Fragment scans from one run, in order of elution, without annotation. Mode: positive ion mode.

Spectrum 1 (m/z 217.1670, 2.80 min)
vs [over 50%]: 100.9877 101.0017 111.0422 119.9410 128.9509 131.0515 141.0924 152.9620 155.0704 155.0881 168.0544 173.0766 175.9394 189.0861 190.1415 199.0986 200.1043 212.8888

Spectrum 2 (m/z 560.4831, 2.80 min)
vs [over 50%]: 543.2960
s [15 to 50%]: 136.0709 204.0076 239.0818 261.1308 293.0959 305.1618 307.1479 327.0789 357.3748 415.2424 444.0956 453.1857 484.6724 501.0817 507.5247 526.2375 544.3063

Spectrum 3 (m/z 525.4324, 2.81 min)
vs [over 50%]: 132.0876 132.9328 169.0566 185.0809 191.1002 192.1165 201.0032 219.1032 219.1230 250.1154 283.0900 309.1142 311.1359 312.1685 343.0921 362.0654 393.0334 504.1372

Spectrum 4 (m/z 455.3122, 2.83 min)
vs [over 50%]: 239.0870
s [15 to 50%]: 124.0460 140.0428 153.0508 174.0681 227.1008 240.0922 241.0828 267.0512 287.0913 301.0692 365.0133 394.9768 416.0255 416.1067 425.0996 439.1662 453.2411

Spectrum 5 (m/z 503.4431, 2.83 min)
vs [over 50%]: 134.0892 178.1129 397.9758 410.9843 416.2693 457.1039 477.1419 486.9752
s [15 to 50%]: 177.1117 193.0886 221.1388 232.1222 320.2815 371.2472 377.1938 385.9735 412.0014 415.2548

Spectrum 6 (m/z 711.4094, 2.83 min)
vs [over 50%]: 151.0415 709.8292
s [15 to 50%]: 137.0219 214.0867 221.0417 250.1281 285.0755 289.8894 319.0543 323.1901 349.0143 400.9941 402.1584 425.1328 499.1999 517.0902 621.0648 628.2056

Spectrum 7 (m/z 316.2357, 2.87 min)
vs [over 50%]: 99.0437 205.1284 207.1366 234.9863 237.0281 259.0227 265.1426 279.1411 281.1717 295.8923 297.0914 297.1543 305.0870 306.8759
s [15 to 50%]: 296.2107

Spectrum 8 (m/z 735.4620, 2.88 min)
vs [over 50%]: 120.0827 181.0429 238.0738 279.1336 303.9864 353.1895 497.1833 515.0965 545.2055 548.1177 561.0213 565.1004 597.3314 612.0728 622.0862 642.5586 643.1236 645.0070

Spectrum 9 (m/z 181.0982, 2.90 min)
vs [over 50%]: 141.9574
s [15 to 50%]: 93.8601 97.9694 108.0262 110.0414 123.0485 139.9814 146.9371 159.9649 179.1125

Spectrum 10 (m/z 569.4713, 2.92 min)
vs [over 50%]: 147.0481 208.9474 219.8747 248.9211 249.1063 271.9832 307.1408 323.0540 331.1504 332.9995 343.1031 381.0986 413.9986 431.4034 463.8409 480.0884 521.1925 522.1605

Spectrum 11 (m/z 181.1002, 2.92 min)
vs [over 50%]: 84.8669 141.9573
s [15 to 50%]: 95.0493 97.9655 115.9416 139.9603 142.1081 153.0556 159.9624 162.9735 165.0860
m [4 to 15%]: 159.0829

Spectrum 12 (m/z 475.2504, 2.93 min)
vs [over 50%]: 169.0515 265.0518 296.1456 305.1357 317.1945 333.0176 339.1967 387.2368 417.8737 452.8808 472.0701 472.3209 473.1917
s [15 to 50%]: 143.0751 271.1111

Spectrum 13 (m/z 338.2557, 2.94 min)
vs [over 50%]: 156.9569 167.0833 208.0969 219.0169 223.9856 230.1105 307.0675 314.1048 327.1686
s [15 to 50%]: 169.9684 205.0884 248.0490 283.2003 303.0780 303.1387 319.0858 327.6691 336.2239

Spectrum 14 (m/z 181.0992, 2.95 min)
vs [over 50%]: 141.9557
s [15 to 50%]: 97.9674 135.0030 140.9553 142.1009 144.9613 147.0818 153.0506 157.9680 162.9303 165.0117 169.0591 174.8615
m [4 to 15%]: 122.9470

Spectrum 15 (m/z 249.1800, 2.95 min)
vs [over 50%]: 101.9456 115.9544 140.9884 149.0623 186.9695 200.9861 204.0753 211.0174 215.1911 221.1036 229.9354 231.1075 232.0674 233.1172
s [15 to 50%]: 128.9802 189.0456 203.0647 233.0686

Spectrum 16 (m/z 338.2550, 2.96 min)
vs [over 50%]: 109.0668 181.0456 193.0857 215.0337 217.0281 217.1190 225.1068 229.1367 267.1160 287.1214 295.0373 295.1047 305.1044 320.9796 325.1745 327.1699 327.6680 335.6536

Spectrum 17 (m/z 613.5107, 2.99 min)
vs [over 50%]: 118.0788 181.0490 247.0695 260.9349 267.1552 310.9396 329.1803 343.8224 352.1470 362.7892 395.0598 401.3807 422.4786 430.1649 436.1526 502.7269 509.6609 609.3640

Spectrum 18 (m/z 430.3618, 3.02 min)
vs [over 50%]: 99.0437 123.1193 174.9671 179.8751 184.0917 211.0987 216.1275 219.0614 263.2025 285.1360 296.1972 299.1116 301.0279 341.0832 354.0429 381.7635 428.2029 428.6889

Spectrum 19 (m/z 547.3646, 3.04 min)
vs [over 50%]: 145.0573 221.0862 268.0699 287.8604 310.0667 368.0951 370.0636 375.1409 376.0702 401.0420 427.1166 434.9402 444.7083 489.1334 526.9913 527.9874 529.3188 534.5179

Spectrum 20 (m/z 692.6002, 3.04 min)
vs [over 50%]: 131.1018 223.0876 430.1773 519.0920 539.0493 540.4961 555.5590 567.1934 584.5823 601.1943 632.0364 649.1274 662.7584 675.3858 676.3733
s [15 to 50%]: 181.0484 261.0185 549.2040

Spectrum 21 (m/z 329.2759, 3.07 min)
vs [over 50%]: 144.0788 150.9877 173.0799 210.1111 243.0733 250.2540 265.9631 268.2751 273.0180 276.1567 283.2107 284.1457 287.0829 292.2010 295.1332 311.1255 315.1251 318.7025

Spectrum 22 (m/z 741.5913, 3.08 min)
vs [over 50%]: 173.0615 234.0419 259.0485 295.0614 324.0348 347.0692 367.2862 398.9687 444.0078 465.9174 575.9026 630.7164 635.3519 694.3246 708.8965 721.4323 737.8941 738.4509

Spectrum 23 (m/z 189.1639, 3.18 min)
vs [over 50%]: 171.0992
s [15 to 50%]: 125.0987 126.1032 153.0902 175.0829
m [4 to 15%]: 97.9675 105.9622 107.0834 110.9744 135.0818 143.1228 145.9309 147.9689 161.9668 165.1091 170.0101 171.0338 172.0997

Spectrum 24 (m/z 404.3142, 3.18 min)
vs [over 50%]: 137.0242 145.8420 212.9528 274.1402 361.0632 383.2149 393.2054 393.7165 401.1342 402.2293
s [15 to 50%]: 152.0482 212.0943 250.9974 315.1111 319.0970 332.0565 383.1799 401.2014

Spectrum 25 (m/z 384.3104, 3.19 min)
vs [over 50%]: 373.2084
s [15 to 50%]: 124.0549 205.0118 205.0843 221.1453 244.0111 247.1008 285.1494 292.9055 307.0121 337.1042 340.1101 340.9582 368.2262 373.2357 373.7049 374.2243 382.1562

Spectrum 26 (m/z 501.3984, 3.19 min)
vs [over 50%]: 102.0703 307.1725 342.1202 383.3474 478.7688 490.2709 498.7733 499.2573
s [15 to 50%]: 163.0778 313.1750 331.1833 339.1677 403.2245 448.7581 457.1211 462.7364 492.7749 499.1830

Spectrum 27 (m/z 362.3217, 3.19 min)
vs [over 50%]: 162.0668 177.1080 201.0146 221.1365 239.0052 243.1504 272.1082 274.7797 284.1793 296.2657 300.0897 301.0382 311.1010 322.1466 327.2231 344.1067 345.1519 348.2268

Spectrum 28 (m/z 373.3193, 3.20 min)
vs [over 50%]: 211.1685
s [15 to 50%]: 107.0895 136.1197 142.0346 177.1237 179.0727 191.0315 197.0791 210.1168 212.1724 229.2212 266.9893 272.9719 324.0956 332.1796 340.7046 345.1000 362.2164

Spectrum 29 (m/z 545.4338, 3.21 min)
vs [over 50%]: 248.0587 251.0036 259.0805 261.1309 326.0686 343.0971 425.1080 484.0464 492.7835 494.5827 498.5065 499.1997 502.1692 507.5025 526.5025 526.9911 542.2717 543.8268

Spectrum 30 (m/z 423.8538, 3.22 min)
vs [over 50%]: 415.2263
s [15 to 50%]: 88.0059 111.0456 126.9793 157.0869 181.0805 204.0585 247.0194 252.1270 296.6767 340.2291 368.7518 373.1068 378.2803 412.7569 415.2836 415.7455 416.2229

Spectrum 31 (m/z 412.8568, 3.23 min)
vs [over 50%]: 317.9605 329.1874 411.2300
s [15 to 50%]: 186.0865 190.8776 196.0943 213.9876 216.0415 259.0869 277.0865 295.1468 295.1947 307.1654 335.1780 384.2320 392.1860 410.8108 411.1792

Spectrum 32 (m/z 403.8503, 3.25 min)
vs [over 50%]: 133.0865 210.1168 223.0488 232.1372 363.1832 364.1128 393.2110 395.2281 395.7193 396.2429 401.2098
s [15 to 50%]: 194.0490 207.0135 245.0438 285.0820 319.0967 396.7144 398.0272

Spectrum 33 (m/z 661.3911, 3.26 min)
vs [over 50%]: 181.0478 323.1756 414.6507 525.5076 612.4963
s [15 to 50%]: 137.0591 139.1306 152.0431 155.0683 201.1019 249.9958 282.0900 343.1069 392.1425 443.0857 493.0573 497.5828 541.0186

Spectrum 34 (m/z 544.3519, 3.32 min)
vs [over 50%]: 181.0479
s [15 to 50%]: 133.0889 153.0533 155.0723 170.1062 185.0785 199.0604 302.0956 335.1163 338.6916 343.1053 344.1053 371.2366 389.6921 404.9964 425.8019 442.4916 507.5074

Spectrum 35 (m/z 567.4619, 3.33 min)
vs [over 50%]: 181.0430 294.1736 329.1948 556.3027 556.8088 564.8179
s [15 to 50%]: 241.1323 320.6841 325.0959 327.2087 338.1938 345.1200 426.5125 434.7536 541.2968 565.1330 565.3517 565.8344

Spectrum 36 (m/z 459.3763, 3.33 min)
vs [over 50%]: 296.1528 448.7581 449.2556
s [15 to 50%]: 111.0457 165.1296 285.1562 287.1453 340.6754 353.6874 362.6983 394.2062 400.9783 415.2631 416.2773 444.1338 448.2441 457.1556 457.7892

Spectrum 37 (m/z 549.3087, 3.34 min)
vs [over 50%]: 99.0854 115.9696 164.9967 200.0595 247.9366 321.2117 335.0872 353.0927 356.0037 414.1124 421.9841 488.7552 489.4812 510.4834 511.1219 516.1543 521.6656 527.9922

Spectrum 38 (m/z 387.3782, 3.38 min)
vs [over 50%]: 205.1279
s [15 to 50%]: 151.0123 163.0755 177.9751 344.0849 346.1474 348.1121 350.2090 379.1559
m [4 to 15%]: 134.9964 205.1004 206.1307 288.1613 313.0697 355.2161 368.2750 385.1809 385.2278

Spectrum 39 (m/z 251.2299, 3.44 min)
vs [over 50%]: 99.9886 184.0891 217.1927 233.1573 234.0422 249.1005 249.1539
s [15 to 50%]: 211.9670

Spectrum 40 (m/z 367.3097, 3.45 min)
vs [over 50%]: 77.0567 204.0843 205.1003 208.1003 223.0700 230.0929 234.1214 240.0955 251.1174 292.9194 309.1760 310.9470 322.0255 323.2263 349.1634 351.1739 365.1891 365.2342

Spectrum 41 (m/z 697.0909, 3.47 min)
vs [over 50%]: 353.2051 377.0358 383.1451 441.2623 442.5045 443.1535 609.3204 611.9951 644.6899 655.3374 666.8600 686.8694 694.9390
s [15 to 50%]: 80.9846 350.1977 533.1944 542.6126 602.3516

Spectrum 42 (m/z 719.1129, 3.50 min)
vs [over 50%]: 195.0983 199.0477 271.0655 327.1152 334.1773 347.1732 353.1899 425.9128 508.9876 599.2739 651.0502 665.5172 669.7379 675.0572 708.4255 711.4313 716.4285 717.4088

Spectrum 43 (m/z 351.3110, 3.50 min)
vs [over 50%]: 123.0420 151.0709 159.0630 200.1581 209.1174 234.1547 235.0948 236.0981 242.0477 243.2347 249.0752 277.1198 284.0955 317.1877 317.2409 333.1887 349.1566 349.2010

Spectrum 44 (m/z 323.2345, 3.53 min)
vs [over 50%]: 119.0909 140.0713 153.0929 162.1039 177.0580 183.8869 188.1227 224.8687 227.1449 229.0531 237.0594 238.8672 261.1219 263.0287 285.2786 299.0709 321.1231 321.1699

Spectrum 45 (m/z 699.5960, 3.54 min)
vs [over 50%]: 343.1066 696.9081
s [15 to 50%]: 109.1025 133.0892 179.0625 181.0496 199.0593 219.0971 286.0444 316.6924 357.1389 379.2027 434.9037 463.2510 550.1381 614.0333 661.2546 690.0912

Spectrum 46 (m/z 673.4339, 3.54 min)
vs [over 50%]: 181.0498
s [15 to 50%]: 110.0376 117.0565 130.0970 146.0874 151.0380 221.1398 232.0712 263.0933 286.1083 313.0876 313.1369 325.0870 363.1728 421.1618 591.5705 611.2675 667.9946

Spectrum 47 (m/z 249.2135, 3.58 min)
vs [over 50%]: 118.1308 131.9279 174.9883 191.1005 204.9290 206.1131 228.0872 228.9745 229.0618 232.0739 236.1013 247.0791 247.1292
s [15 to 50%]: 115.9418 193.1883 238.9438 239.9414

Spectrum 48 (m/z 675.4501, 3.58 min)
vs [over 50%]: 151.0390 196.0528 262.1096 295.1267 301.2146 327.1514 510.5062
s [15 to 50%]: 181.0550 210.0969 232.1012 285.1093 313.0865 343.1078 355.1394 382.0865 506.1773 595.6899 636.9183

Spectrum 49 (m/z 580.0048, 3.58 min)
vs [over 50%]: 135.0056 210.1113 299.0912 372.1452 408.2465 429.9713 468.1625 520.1991 537.9924 562.2859 568.8464 571.3342 576.9160 577.2936 577.3605 577.8690 578.3474 578.4415

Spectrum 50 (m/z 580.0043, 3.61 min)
vs [over 50%]: 229.0346 309.2229 369.1315 463.0575 491.1285 508.1575 522.0838 529.8180
s [15 to 50%]: 107.0854 163.0194 172.0502 177.0550 248.0714 307.1098 340.1432 491.9803 568.9908 569.8502

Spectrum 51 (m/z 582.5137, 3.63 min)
vs [over 50%]: 133.9511 207.0625 219.0379 221.1395 237.1479 265.1656 270.0739 297.1193 339.1239 369.1764 417.1466 449.2390 554.1954 566.2985 571.6044 579.3261 580.2851 580.3359

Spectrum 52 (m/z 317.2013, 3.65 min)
vs [over 50%]: 177.0076 185.0379 231.0762 234.1245 315.1220 315.2238
s [15 to 50%]: 107.0477 147.0798 157.1218 171.0002 176.2117 181.0968 185.0142 195.0679 259.0072 272.0888 274.0912 301.0351

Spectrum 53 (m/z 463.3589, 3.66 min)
vs [over 50%]: 131.0518 148.0756 166.0617 177.9326 189.1227 251.0891 307.1737 349.1876 385.1106 391.1801 409.0833 420.1676
s [15 to 50%]: 107.0479 158.8951 213.1622 283.1776 327.1263 418.1268

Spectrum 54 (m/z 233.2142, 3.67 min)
vs [over 50%]: 99.8574 159.1008 177.0076 189.1282 192.9838 193.9967 221.2285 231.1323
m [4 to 15%]: 195.2319

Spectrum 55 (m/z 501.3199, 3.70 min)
vs [over 50%]: 441.1533
s [15 to 50%]: 442.1549 443.1523
m [4 to 15%]: 103.0518 109.0692 159.0858 167.0710 178.0866 181.0621 217.9265 221.1013 235.0967 242.0790 243.2195 246.8167 293.0796 423.3140 438.3835

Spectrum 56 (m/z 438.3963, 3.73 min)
vs [over 50%]: 102.8600 136.0712 160.0534 192.0397 199.1182 205.0834 221.1339 255.7643 263.1610 265.1011 276.1010 293.0626 316.8445 321.8722 342.2127 365.1850
s [15 to 50%]: 177.1135 417.2040

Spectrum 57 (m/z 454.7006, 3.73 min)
vs [over 50%]: 124.0817 133.0859 144.0791 155.0995 164.1087 177.1139 210.1107 231.1203 231.8014 295.1747 298.1702 300.1315 300.1832 302.1790 383.0013 421.1840 439.2003 447.9162

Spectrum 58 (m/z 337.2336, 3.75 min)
vs [over 50%]: 193.1663 206.0789 257.1183 299.1808 321.1693 325.0999 335.1799 335.2369
s [15 to 50%]: 192.0673 207.1342 221.0273 235.1181 239.0670 279.1575 288.2121 300.7557 301.1457 335.1204

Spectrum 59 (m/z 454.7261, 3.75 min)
vs [over 50%]: 124.0795 151.1028 155.0959 159.8194 167.0735 177.1118 221.0362 221.1368 257.8143 265.1691 295.1234 311.2103 361.6878 391.1708 410.0901 412.1313 452.8650 452.9030

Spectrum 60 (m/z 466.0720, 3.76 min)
vs [over 50%]: 89.9900 177.1188 193.1027 203.1022 221.1161 279.0645 279.8128 299.0432 302.1720 307.1529 316.2250 349.1793 423.1380 445.1161 459.4942 461.9286 462.2835 464.2320

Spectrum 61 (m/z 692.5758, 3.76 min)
vs [over 50%]: 689.9073
s [15 to 50%]: 102.0665 124.0839 155.0983 271.0593 279.0645 302.9230 375.7467 377.1519 407.2022 448.1731 546.1364 566.5689 599.9275 603.8814 628.3662 638.7679 665.2152

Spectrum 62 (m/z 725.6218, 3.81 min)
vs [over 50%]: 124.9296 229.1883 366.0788 431.1645 437.2798 604.3798 662.3697 695.1959 723.2269
s [15 to 50%]: 191.1033 337.0972 384.2207 392.7501 433.9908 455.1921 691.2199 704.2009 723.4438

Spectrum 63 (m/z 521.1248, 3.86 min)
vs [over 50%]: 124.0816 133.0860 155.0993 199.1221 221.1398 305.1466 335.1530 338.9628 519.1906 519.3012 519.3530
s [15 to 50%]: 200.1216 243.1516 252.1526 254.1407 322.1826 431.1521 476.1259

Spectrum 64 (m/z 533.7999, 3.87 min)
vs [over 50%]: 177.1064 210.1142 221.1386 243.1542 276.1537 376.1129 415.1863 467.0482 526.4028 531.2803
s [15 to 50%]: 133.0831 188.1047 279.8166 282.1305 299.1703 343.7933 519.3101 527.6543

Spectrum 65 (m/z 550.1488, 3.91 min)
vs [over 50%]: 199.1253 265.1651 320.1822 548.2925 548.3301
s [15 to 50%]: 166.1078 178.1131 221.1433 272.8276 292.8445 296.1907 427.2651 441.5131 480.7609 487.6609 508.1847 526.5176 542.6404

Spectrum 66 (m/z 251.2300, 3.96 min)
vs [over 50%]: 166.9734 181.9227 228.9478 233.1515 249.1479
s [15 to 50%]: 179.0093 193.9332 200.8092 212.1034 235.2067 251.2313
m [4 to 15%]: 181.9710

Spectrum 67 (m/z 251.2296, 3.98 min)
vs [over 50%]: 135.0682 171.1044 189.0134 191.0155 191.0347 191.0992 218.9558 219.9933 220.0406 220.8677 235.1273 245.9548 249.1484
s [15 to 50%]: 209.1120 213.1391 215.0314

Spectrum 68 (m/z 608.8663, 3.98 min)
vs [over 50%]: 133.0906 177.1124 199.1225 221.1339 231.1053 243.1576 287.1795 315.1823 323.8672 353.1132 428.2737 529.8464 594.3268 606.3827 607.3120 607.3624
s [15 to 50%]: 249.0882 309.6925

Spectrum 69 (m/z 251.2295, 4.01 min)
vs [over 50%]: 158.9628 168.9820 191.0181 193.0888 205.0120 207.9712 211.1365 233.1209 240.1017 249.1037 249.1476 249.1790
m [4 to 15%]: 155.0066 240.0493

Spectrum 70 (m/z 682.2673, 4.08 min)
vs [over 50%]: 287.1761
s [15 to 50%]: 241.0863 351.1145 411.1141 417.9073 426.8789 503.3213 551.3612 563.3342 566.4080 567.8484 568.1756 614.1287 626.3778 653.3936 678.7178 680.4139 680.7357

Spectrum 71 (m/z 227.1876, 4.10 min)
vs [over 50%]: 186.9564
s [15 to 50%]: 75.1045 77.1040 93.0429 115.9676 135.0034 143.9597 155.9966 163.9329 168.9769 179.9955 184.0919 185.9783 186.1412 195.1569 204.9637 212.1670 225.1133

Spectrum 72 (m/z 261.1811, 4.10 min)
vs [over 50%]: 134.9132 143.0302 159.0757 167.0684 192.9977 194.2079 200.9670 218.0117 244.9914 259.1995
s [15 to 50%]: 134.0526 146.8603 175.0015 193.9497

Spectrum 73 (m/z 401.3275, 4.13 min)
vs [over 50%]: 99.0816 211.9411 227.1509 233.2912 236.9369 259.1419 277.9025 299.0846 319.0940 323.1729 325.2041 357.6881 359.0817 361.0638 363.2600 373.1595 383.1922 399.1404

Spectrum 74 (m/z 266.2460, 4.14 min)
vs [over 50%]: 203.0569 206.9912 209.0803 215.8549 221.0422 229.0109 242.9776 246.0952 247.1357 249.1552
m [4 to 15%]: 123.8469 158.0011

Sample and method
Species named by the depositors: Homo sapiens
Acquired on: maXis
Preparation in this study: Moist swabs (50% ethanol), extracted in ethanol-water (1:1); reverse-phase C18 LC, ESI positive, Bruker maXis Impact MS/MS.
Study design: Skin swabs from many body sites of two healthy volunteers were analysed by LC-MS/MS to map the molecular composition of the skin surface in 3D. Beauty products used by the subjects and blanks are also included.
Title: 3D molecular analysis of skin surface -man -Woman. MS/MS Data
